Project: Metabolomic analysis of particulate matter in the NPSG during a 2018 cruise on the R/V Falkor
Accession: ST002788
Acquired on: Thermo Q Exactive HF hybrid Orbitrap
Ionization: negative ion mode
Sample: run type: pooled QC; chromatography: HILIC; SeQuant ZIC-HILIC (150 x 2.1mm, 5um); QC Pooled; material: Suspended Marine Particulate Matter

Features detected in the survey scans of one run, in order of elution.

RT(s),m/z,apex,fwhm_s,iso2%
512,314.906,2.4e5,26,-
512,187.097,1.9e5,43,-
514,92.024,3.1e5,12,-
514,65.013,2.6e5,20,-
514,66.009,1.7e5,7,-
514,90.009,1.3e5,10,-
514,289.070,7.3e4,19,-
514,160.051,7.2e4,10,-
514,138.066,7.1e4,8,-
515,332.917,1.8e5,33,-
515,276.932,1.1e5,38,-
515,144.056,9.5e4,24,-
515,108.019,9.3e4,19,-
515,121.040,7.5e4,15,-
515,152.046,6.3e4,9,-
516,198.954,5.1e5,69,-
516,244.083,8.0e4,20,-
517,116.024,8.9e4,30,-
517,146.072,8.6e4,15,-
517,168.884,8.0e4,16,-
517,196.801,7.5e4,42,-
517,120.019,6.2e4,11,-
518,111.926,4.8e5,24,-
518,217.048,1.7e5,14,-
518,219.045,6.5e4,13,-
519,171.914,7.0e4,20,-
519,199.954,6.5e4,20,-
520,61.017,2.3e5,7,-
521,61.017,1.2e5,16,-
522,252.942,2.0e5,34,-
522,192.806,6.6e4,22,-
523,60.967,2.5e5,9,-
523,60.957,6.5e4,7,-
523,61.027,6.4e4,21,-
524,246.057,1.4e5,70,-
525,61.002,1.1e5,12,-
527,112.985,1.7e5,74,-
527,196.064,6.4e4,20,-
529,111.926,5.5e5,11,-
530,112.998,1.2e5,68,-
532,60.870,1.2e5,6,-
535,111.926,5.2e5,8,-
535,113.923,3.7e5,44,-
535,97.972,9.1e4,23,-
535,167.020,6.6e4,18,-
536,123.901,3.3e5,19,-
536,200.931,2.1e5,4,-
536,125.899,1.4e5,12,-
536,198.934,1.3e5,4,-
536,346.872,6.5e4,8,-
536,202.928,6.4e4,13,-
536,515.993,9.1e4,17,-
536,154.017,6.2e4,16,-
537,466.984,7.7e4,22,-
537,353.988,6.9e4,21,-
537,598.494,6.8e4,21,-
538,462.990,2.1e5,19,-
538,305.977,1.2e5,25,-
538,694.669,8.0e4,10,-
538,622.000,7.9e4,20,-
538,408.988,6.5e4,16,-
539,354.987,1.8e5,21,-
539,460.993,1.4e5,17,-
539,838.008,1.1e5,7,-
539,194.804,1.1e5,53,-
539,407.990,9.4e4,15,-
539,623.997,9.0e4,9,-
539,596.497,8.3e4,16,-
539,383.485,8.2e4,13,-
539,836.010,8.0e4,11,-
539,490.490,7.8e4,10,-
539,491.489,6.4e4,16,-
540,356.984,2.1e5,25,-
540,199.970,1.6e5,24,-
540,622.998,9.3e4,15,-
540,624.996,7.5e4,8,-
540,597.496,7.4e4,19,-
540,410.985,7.1e4,26,-
540,595.499,6.9e4,16,-
540,543.494,6.6e4,21,-
540,837.342,6.3e4,11,-
541,123.948,3.9e5,23,-
541,250.977,2.4e5,25,-
541,106.922,2.3e5,21,-
541,331.480,1.5e5,16,-
541,176.952,7.6e4,22,-
541,382.487,6.8e4,23,-
542,303.980,2.7e5,24,-
542,110.916,8.1e4,16,-
542,384.484,7.4e4,13,-
543,301.983,3.2e5,26,-
543,299.986,1.7e5,21,-
543,91.966,1.6e5,21,-
543,252.974,7.8e4,26,-
544,144.969,5.1e5,23,-
544,329.483,3.3e5,13,-
544,328.485,2.7e5,14,-
544,330.482,2.3e5,12,-
544,108.919,2.2e5,24,-
544,246.982,2.1e5,24,-
